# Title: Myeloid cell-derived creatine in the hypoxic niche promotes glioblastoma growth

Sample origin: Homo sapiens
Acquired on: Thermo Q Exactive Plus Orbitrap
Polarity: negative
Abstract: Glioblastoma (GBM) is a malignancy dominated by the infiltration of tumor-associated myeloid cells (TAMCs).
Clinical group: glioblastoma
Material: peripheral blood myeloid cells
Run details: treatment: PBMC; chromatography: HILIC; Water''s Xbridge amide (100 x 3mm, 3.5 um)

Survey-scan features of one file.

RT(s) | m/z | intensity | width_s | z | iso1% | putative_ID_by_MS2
731 | 314.9056 | 1.3e6 | 16 | - | - |
731 | 278.9498 | 1.1e6 | 12 | - | - |
731 | 412.8828 | 1.0e6 | 16 | - | - |
731 | 232.9024 | 7.9e5 | 24 | - | - |
731 | 334.8801 | 6.8e5 | 12 | - | - |
731 | 132.9464 | 6.2e5 | 70 | - | - |
731 | 330.8796 | 5.5e5 | 18 | - | - |
731 | 510.8591 | 4.0e5 | 16 | - | - |
731 | 198.9835 | 3.9e5 | 14 | - | - |
733 | 390.9008 | 2.2e6 | 14 | - | - |
733 | 92.0346 | 2.1e6 | 60 | - | - |
733 | 488.8774 | 5.1e5 | 14 | - | - |
733 | 428.8569 | 4.8e5 | 14 | - | - |
733 | 194.9558 | 3.7e5 | 14 | - | - |
735 | 61.0180 | 1.9e6 | 12 | - | - |
737 | 60.0171 | 4.0e6 | 16 | 1 | 2 |
739 | 112.0516 | 8.3e5 | 52 | - | - |
741 | 622.9640 | 4.2e5 | 12 | 1 | 17 |
743 | 96.9695 | 5.0e7 | 12 | - | - |
743 | 329.0307 | 2.4e7 | 14 | 1 | 10 |
743 | 164.0117 | 9.1e6 | 14 | 1 | 2 |
743 | 427.0078 | 6.8e6 | 14 | 1 | 11 |
743 | 60.0171 | 3.8e6 | 8 | 1 | 2 |
743 | 378.0194 | 1.6e6 | 10 | - | - |
743 | 524.9839 | 1.6e6 | 14 | 1 | 14 |
743 | 164.5133 | 8.1e5 | 12 | 2 | 22 |
743 | 351.0126 | 5.8e5 | 14 | 1 | 12 |
743 | 329.5324 | 5.0e5 | 12 | - | - |
743 | 448.9895 | 4.7e5 | 14 | 1 | 15 |
743 | 333.0236 | 4.7e5 | 14 | - | - |
743 | 313.0530 | 4.3e5 | 14 | 1 | 19 |
743 | 378.5209 | 3.5e5 | 10 | - | - |
743 | 659.0702 | 3.1e5 | 10 | - | - |
744 | 291.0835 | 8.8e6 | 20 | 1 | 10 |
744 | 389.0518 | 9.3e5 | 10 | 1 | 13 |
744 | 366.9867 | 3.1e5 | 16 | - | - |
746 | 389.0610 | 3.4e6 | 20 | 1 | 13 |
750 | 92.0346 | 2.3e6 | 8 | - | - |
752 | 88.0406 | 2.0e6 | 18 | - | - |
752 | 130.0874 | 1.5e6 | 36 | - | - | C6H12NO2-
754 | 60.0172 | 3.8e6 | 12 | - | - |
754 | 426.0225 | 6.2e5 | 14 | 1 | 8 |
756 | 96.9695 | 3.6e7 | 8 | - | - |
758 | 88.9883 | 3.1e5 | 97 | - | - |
760 | 120.0383 | 1.3e6 | 16 | - | - |
764 | 60.0171 | 3.6e6 | 14 | - | - |
766 | 96.9694 | 3.0e7 | 22 | - | - |
766 | 196.8949 | 3.8e5 | 26 | - | - |
768 | 88.0406 | 1.7e6 | 6 | - | - |
772 | 89.0247 | 3.6e6 | 14 | - | - | C3H5O3-
777 | 60.0171 | 3.7e6 | 20 | - | - |
777 | 88.0406 | 1.9e6 | 12 | - | - |
777 | 130.0874 | 1.6e6 | 40 | - | - | C6H12NO2-
779 | 92.0346 | 2.4e6 | 30 | - | - |
779 | 128.0353 | 8.9e5 | 18 | - | - |
785 | 89.0247 | 4.5e6 | 20 | - | - | C3H5O3-
785 | 120.0383 | 1.2e6 | 36 | - | - |
785 | 116.0717 | 1.2e6 | 18 | - | - | C5H10NO2-
789 | 60.0171 | 3.5e6 | 10 | - | - |
789 | 88.0406 | 1.8e6 | 14 | - | - |
791 | 196.9763 | 4.1e5 | 10 | - | - |
799 | 60.0172 | 3.2e6 | 12 | - | - |
801 | 119.0350 | 2.6e7 | 6 | - | - |
803 | 60.0171 | 3.6e6 | 12 | - | - |
803 | 112.0516 | 7.5e5 | 18 | - | - |
807 | 96.9695 | 1.4e7 | 10 | - | - |
807 | 174.9886 | 3.1e5 | 10 | - | - |
815 | 116.0717 | 1.1e6 | 50 | - | - | C5H10NO2-
817 | 320.0627 | 2.1e6 | 8 | 1 | 10 |
817 | 130.0874 | 1.6e6 | 8 | - | - | C6H12NO2-
817 | 114.0560 | 9.8e5 | 42 | - | - |
819 | 89.0247 | 4.3e6 | 36 | - | - |
819 | 60.0171 | 3.8e6 | 54 | - | - |
819 | 112.0516 | 7.0e5 | 8 | - | - |
821 | 92.0346 | 2.2e6 | 42 | - | - |
823 | 140.0119 | 2.2e6 | 38 | - | - |
823 | 120.0385 | 1.1e6 | 16 | - | - |
825 | 112.0516 | 6.8e5 | 8 | - | - |
827 | 89.0247 | 4.2e6 | 24 | - | - |
829 | 78.9593 | 3.9e5 | 44 | - | - |
831 | 191.0199 | 4.7e6 | 81 | 1 | 6 | Citric acid, C6H8O7 [M-H]-
831 | 505.9887 | 4.2e5 | 24 | 1 | 13 |
833 | 114.0561 | 1.0e6 | 28 | - | - |
837 | 116.0717 | 1.2e6 | 28 | - | - | C5H10NO2-
839 | 61.0180 | 2.0e6 | 6 | - | - |
849 | 120.0383 | 1.2e6 | 8 | - | - |
849 | 112.0516 | 7.4e5 | 10 | - | - |
855 | 92.0346 | 2.2e6 | 40 | - | - |
857 | 89.0247 | 4.1e6 | 24 | - | - |
859 | 61.0180 | 2.2e6 | 26 | - | - |
867 | 60.0171 | 3.5e6 | 8 | - | - |
869 | 116.0717 | 1.1e6 | 26 | - | - | C5H10NO2-
869 | 114.0561 | 9.8e5 | 20 | - | - | C5H8NO2-
871 | 120.0384 | 1.2e6 | 20 | - | - |
877 | 61.9882 | 7.5e5 | 16 | - | - |
879 | 119.0350 | 2.7e7 | 85 | - | - |
879 | 89.0247 | 4.4e6 | 22 | - | - |
885 | 130.0874 | 1.6e6 | 22 | - | - | C6H12NO2-
887 | 60.0171 | 3.5e6 | 46 | - | - |
887 | 61.9883 | 8.1e5 | 12 | - | - |
889 | 114.0561 | 8.9e5 | 26 | - | - | C5H8NO2-
895 | 120.0383 | 1.2e6 | 42 | - | - |
901 | 116.0717 | 1.2e6 | 26 | - | - | C5H10NO2-
907 | 130.0874 | 1.6e6 | 20 | - | - | C6H12NO2-
913 | 119.0350 | 2.8e7 | 157 | - | - |
913 | 96.9695 | 5.6e6 | 34 | - | - |
913 | 89.0247 | 4.5e6 | 32 | - | - |
913 | 92.0346 | 2.4e6 | 44 | - | - |
913 | 88.0406 | 1.9e6 | 153 | - | - |
913 | 130.0874 | 1.6e6 | 30 | - | - | C6H12NO2-
913 | 116.0719 | 1.1e6 | 12 | - | - | C5H10NO2-
913 | 111.0200 | 4.4e5 | 215 | - | - |
915 | 112.0516 | 7.1e5 | 20 | - | - |
920 | 98.9667 | 5.7e5 | 296 | - | - |
922 | 60.0171 | 3.6e6 | 32 | - | - |
922 | 92.0346 | 2.3e6 | 12 | - | - |
922 | 114.0560 | 9.0e5 | 58 | - | - |
938 | 92.0346 | 2.2e6 | 10 | - | - |
938 | 128.0354 | 9.4e5 | 30 | - | - |
944 | 61.9882 | 9.4e5 | 70 | - | - |
944 | 112.0517 | 6.4e5 | 18 | - | - |
946 | 60.0171 | 3.4e6 | 10 | - | - |
950 | 130.0874 | 1.5e6 | 12 | - | - | C6H12NO2-
952 | 89.0247 | 4.2e6 | 30 | - | - |
952 | 92.0346 | 2.3e6 | 42 | - | - |
952 | 120.0383 | 1.2e6 | 38 | - | - |
954 | 96.9695 | 4.9e6 | 82 | - | - |
962 | 89.0247 | 4.2e6 | 10 | - | - |
962 | 60.0171 | 3.6e6 | 30 | - | - |
962 | 120.0383 | 1.1e6 | 10 | - | - |
964 | 128.0354 | 9.2e5 | 42 | - | - |
964 | 112.0516 | 6.5e5 | 36 | - | - |
968 | 60.0172 | 3.6e6 | 12 | - | - |
968 | 61.0180 | 2.1e6 | 14 | - | - |
980 | 114.0560 | 8.4e5 | 26 | - | - | C5H8NO2-
980 | 61.9883 | 8.1e5 | 30 | - | - |
982 | 89.0247 | 4.3e6 | 20 | - | - |
982 | 130.0874 | 1.5e6 | 22 | - | - |
984 | 120.0383 | 1.2e6 | 38 | 1 | 3 |
990 | 89.0247 | 4.3e6 | 14 | - | - |
994 | 116.0718 | 9.9e5 | 14 | - | - | C5H10NO2-
996 | 92.0346 | 2.2e6 | 8 | - | - |
996 | 61.0181 | 1.8e6 | 10 | - | - |
1000 | 89.0246 | 3.9e6 | 10 | - | - |
1002 | 88.0406 | 1.7e6 | 64 | - | - |
1004 | 74.0249 | 3.6e5 | 70 | - | - |
1006 | 61.9883 | 8.5e5 | 8 | - | - |
1008 | 60.0171 | 3.5e6 | 28 | - | - |
1010 | 134.0473 | 4.1e5 | 52 | - | - | C5H4N5-
1012 | 60.0171 | 3.1e6 | 8 | 1 | 2 |
1016 | 89.0247 | 4.5e6 | 26 | - | - |
1016 | 92.0346 | 2.5e6 | 72 | - | - |
1018 | 60.0171 | 3.0e6 | 12 | 1 | 2 |
1018 | 61.9883 | 8.0e5 | 28 | - | - |
1020 | 128.0354 | 9.0e5 | 42 | - | - |
1022 | 61.0180 | 2.1e6 | 18 | - | - |
1022 | 114.0560 | 8.9e5 | 24 | - | - |
1026 | 60.0171 | 3.5e6 | 18 | - | - |
1028 | 116.0717 | 1.2e6 | 14 | - | - | C5H10NO2-
1028 | 114.0560 | 8.6e5 | 14 | - | - |
1030 | 130.0874 | 1.6e6 | 46 | - | - | C6H12NO2-
1032 | 120.0383 | 1.2e6 | 36 | - | - |
1036 | 60.0171 | 3.2e6 | 14 | - | - |
1044 | 128.0354 | 8.6e5 | 46 | - | - |
1044 | 114.0561 | 8.6e5 | 12 | - | - |
1046 | 88.0407 | 1.6e6 | 16 | - | - |
1046 | 120.0383 | 1.1e6 | 18 | - | - |
1046 | 134.0473 | 3.8e5 | 32 | - | - | C5H4N5-
1048 | 96.9695 | 3.4e6 | 16 | - | - |
1050 | 112.0517 | 6.4e5 | 12 | - | - |
1052 | 96.9695 | 3.0e6 | 8 | - | - |
1056 | 96.9695 | 3.1e6 | 12 | - | - |
1058 | 89.0247 | 4.6e6 | 44 | - | - |
1058 | 116.0718 | 1.2e6 | 28 | - | - | C5H10NO2-
1064 | 128.0354 | 9.1e5 | 8 | - | - |
1066 | 96.9696 | 3.0e6 | 12 | - | - |
1066 | 88.0407 | 1.7e6 | 20 | - | - |
1070 | 60.0171 | 3.3e6 | 26 | - | - |
1070 | 61.9883 | 9.3e5 | 38 | - | - |
1076 | 61.0180 | 2.0e6 | 10 | - | - |
1082 | 114.0561 | 7.6e5 | 42 | - | - | C5H8NO2-
1084 | 89.0247 | 4.7e6 | 18 | - | - |
1086 | 116.0718 | 1.1e6 | 28 | - | - | C5H10NO2-
1088 | 60.0171 | 3.4e6 | 12 | - | - |
1090 | 88.0407 | 1.5e6 | 34 | 1 | 4 |
1096 | 89.0247 | 4.6e6 | 18 | - | - |
1096 | 130.0874 | 1.4e6 | 20 | - | - | C6H12NO2-
1098 | 60.0171 | 3.4e6 | 12 | - | - |
1098 | 128.0354 | 9.4e5 | 38 | - | - |
1100 | 98.9667 | 5.8e5 | 34 | - | - |
1102 | 96.9696 | 3.0e6 | 26 | - | - |
1107 | 61.9883 | 1.1e6 | 30 | - | - |
1109 | 119.0350 | 2.7e7 | 46 | - | - |
1114 | 128.0354 | 9.0e5 | 12 | - | - |
1116 | 119.0350 | 2.7e7 | 12 | 1 | 5 |
1116 | 89.0247 | 5.1e6 | 16 | - | - |
1116 | 60.0171 | 3.3e6 | 22 | - | - |
1116 | 92.0346 | 2.7e6 | 18 | - | - |
1116 | 130.0874 | 1.4e6 | 20 | - | - | C6H12NO2-
1116 | 98.9667 | 6.8e5 | 20 | - | - |
1122 | 96.9696 | 3.1e6 | 12 | - | - |
1131 | 119.0350 | 2.8e7 | 14 | - | - |
1135 | 61.9883 | 1.1e6 | 18 | - | - |
